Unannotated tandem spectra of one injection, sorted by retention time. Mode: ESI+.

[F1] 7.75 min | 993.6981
[m=184.0727;h=13 / m=799.6625;h=100 / m=993.6973;h=20]

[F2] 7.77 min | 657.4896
[m=309.0361;h=1 / m=309.0486;h=6 / m=310.0445;h=6 / m=592.3583;h=14 / m=622.4257;h=4 / m=622.5587;h=6 / m=657.4885;h=100]

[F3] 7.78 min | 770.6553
[m=184.0730;h=100 / m=236.2364;h=15 / m=250.2564;h=13 / m=369.3462;h=5 / m=502.3341;h=6 / m=551.4880;h=7 / m=565.5529;h=19 / m=572.5848;h=18 / m=590.5866;h=46 / m=608.5987;h=16 / m=629.5408;h=18 / m=711.5112;h=25 / m=711.5396;h=44 / m=735.6088;h=15 / m=752.6414;h=100 / m=753.5574;h=6]

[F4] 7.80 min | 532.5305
[m=71.0868;h=3 / m=89.0622;h=7 / m=151.0952;h=53 / m=319.2894;h=3 / m=333.3036;h=17 / m=347.3147;h=4 / m=390.9737;h=6 / m=532.5363;h=100]

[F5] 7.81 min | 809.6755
[m=626.5837;h=53 / m=750.5764;h=100]

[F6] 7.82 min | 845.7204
[m=184.0736;h=21 / m=787.6652;h=100 / m=845.7167;h=13]

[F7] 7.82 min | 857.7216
[m=184.0730;h=17 / m=799.6646;h=100 / m=857.7141;h=11]

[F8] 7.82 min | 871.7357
[m=184.0733;h=18 / m=813.6803;h=100 / m=871.7341;h=13]

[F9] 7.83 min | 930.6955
[m=184.0749;h=13 / m=813.6770;h=8 / m=833.6620;h=12 / m=872.6489;h=100 / m=872.7226;h=4 / m=877.7289;h=3 / m=930.6865;h=16]

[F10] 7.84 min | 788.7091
[m=124.9998;h=4 / m=184.0729;h=100 / m=185.0763;h=30 / m=770.6605;h=11 / m=786.1414;h=4]

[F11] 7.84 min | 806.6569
[m=184.0726;h=27 / m=665.5864;h=14 / m=748.6169;h=100 / m=777.0982;h=3]

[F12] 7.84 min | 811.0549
[m=184.0731;h=23 / m=626.5857;h=11 / m=627.5862;h=59 / m=750.5687;h=8 / m=751.5775;h=100 / m=752.5913;h=5]

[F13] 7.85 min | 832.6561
[m=184.0727;h=13 / m=774.6346;h=100 / m=832.6617;h=70]

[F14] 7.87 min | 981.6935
[m=184.0724;h=14 / m=787.6666;h=100 / m=981.6926;h=21]

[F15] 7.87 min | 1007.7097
[m=184.0728;h=12 / m=813.6829;h=100 / m=1007.7103;h=21]

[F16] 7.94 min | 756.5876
[m=184.0731;h=2 / m=322.3453;h=2 / m=335.3321;h=2 / m=337.2736;h=37 / m=365.3022;h=1 / m=420.3221;h=22 / m=460.2793;h=3 / m=615.5681;h=13 / m=738.5782;h=2 / m=756.5833;h=100]

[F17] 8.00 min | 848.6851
[m=184.0732;h=48 / m=789.5690;h=7 / m=790.6265;h=100]

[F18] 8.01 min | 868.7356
[m=184.0735;h=13 / m=792.6666;h=4 / m=810.5950;h=100 / m=810.6855;h=4]

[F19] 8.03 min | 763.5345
[m=116.9666;h=6 / m=184.0729;h=46 / m=185.0779;h=8 / m=195.0355;h=100 / m=763.5416;h=18]

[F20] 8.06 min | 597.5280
[m=59.0656;h=4 / m=237.2385;h=11 / m=238.2471;h=3 / m=264.2673;h=19 / m=265.2763;h=7 / m=266.2619;h=28 / m=313.2683;h=9 / m=314.2709;h=23 / m=315.2686;h=6 / m=315.2799;h=8 / m=339.2857;h=20 / m=340.2868;h=18 / m=340.3064;h=6 / m=341.2979;h=25 / m=579.5223;h=100 / m=579.5700;h=38 / m=579.5950;h=6]

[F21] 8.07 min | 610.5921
[m=59.0629;h=24 / m=268.3010;h=9 / m=311.2557;h=17 / m=313.2783;h=35 / m=313.2883;h=7 / m=337.2716;h=35 / m=339.2869;h=21 / m=339.3031;h=7 / m=355.0650;h=18 / m=575.5049;h=100 / m=610.5868;h=40]

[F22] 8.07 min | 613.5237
[m=313.2744;h=36 / m=314.2781;h=36 / m=339.2901;h=33 / m=340.2937;h=42 / m=577.5162;h=4 / m=578.5214;h=100 / m=596.5320;h=9]

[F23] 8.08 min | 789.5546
[m=116.9686;h=3 / m=184.0732;h=100 / m=185.0762;h=11 / m=195.0360;h=71 / m=789.5598;h=17]

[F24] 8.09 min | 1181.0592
[m=313.2732;h=23 / m=339.2878;h=21 / m=551.5005;h=74 / m=569.5129;h=3 / m=577.5135;h=77 / m=586.5408;h=19 / m=595.5269;h=9 / m=612.5518;h=100 / m=1181.0635;h=20]

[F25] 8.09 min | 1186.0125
[m=591.4925;h=42 / m=617.5101;h=100 / m=1186.0135;h=37]

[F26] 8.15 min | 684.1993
[m=147.0682;h=1 / m=207.0318;h=3 / m=221.0851;h=5 / m=225.0427;h=1 / m=266.9998;h=2 / m=281.0526;h=4 / m=295.1040;h=1 / m=324.9842;h=1 / m=341.0187;h=16 / m=355.0709;h=11 / m=359.0316;h=2 / m=400.9839;h=2 / m=429.0873;h=27 / m=475.0048;h=1 / m=682.0201;h=1 / m=684.2013;h=100]

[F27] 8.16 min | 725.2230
[m=59.0629;h=18 / m=324.9026;h=3 / m=342.9176;h=2 / m=427.0089;h=11 / m=445.0133;h=1 / m=448.9938;h=1 / m=449.0148;h=1 / m=603.0235;h=11 / m=621.0359;h=23 / m=621.0768;h=4 / m=643.5287;h=11 / m=664.9987;h=8 / m=666.4876;h=2 / m=725.2272;h=100]

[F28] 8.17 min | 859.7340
[m=184.0733;h=17 / m=801.6823;h=100 / m=859.7324;h=16]

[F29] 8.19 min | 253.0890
[m=59.0631;h=43 / m=116.9683;h=70 / m=134.9788;h=6 / m=195.0365;h=100 / m=253.0893;h=10]

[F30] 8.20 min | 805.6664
[m=59.0635;h=19 / m=184.0724;h=100 / m=185.0762;h=32 / m=186.0764;h=27 / m=622.4921;h=4 / m=643.5244;h=11 / m=745.4673;h=4 / m=746.4846;h=13 / m=746.5953;h=5 / m=747.6156;h=21 / m=764.5720;h=8 / m=764.5956;h=6 / m=786.5864;h=9 / m=787.6107;h=5 / m=787.6644;h=23 / m=787.6945;h=6 / m=801.6486;h=6 / m=801.6858;h=34 / m=802.6714;h=4]

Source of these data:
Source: Homo sapiens
This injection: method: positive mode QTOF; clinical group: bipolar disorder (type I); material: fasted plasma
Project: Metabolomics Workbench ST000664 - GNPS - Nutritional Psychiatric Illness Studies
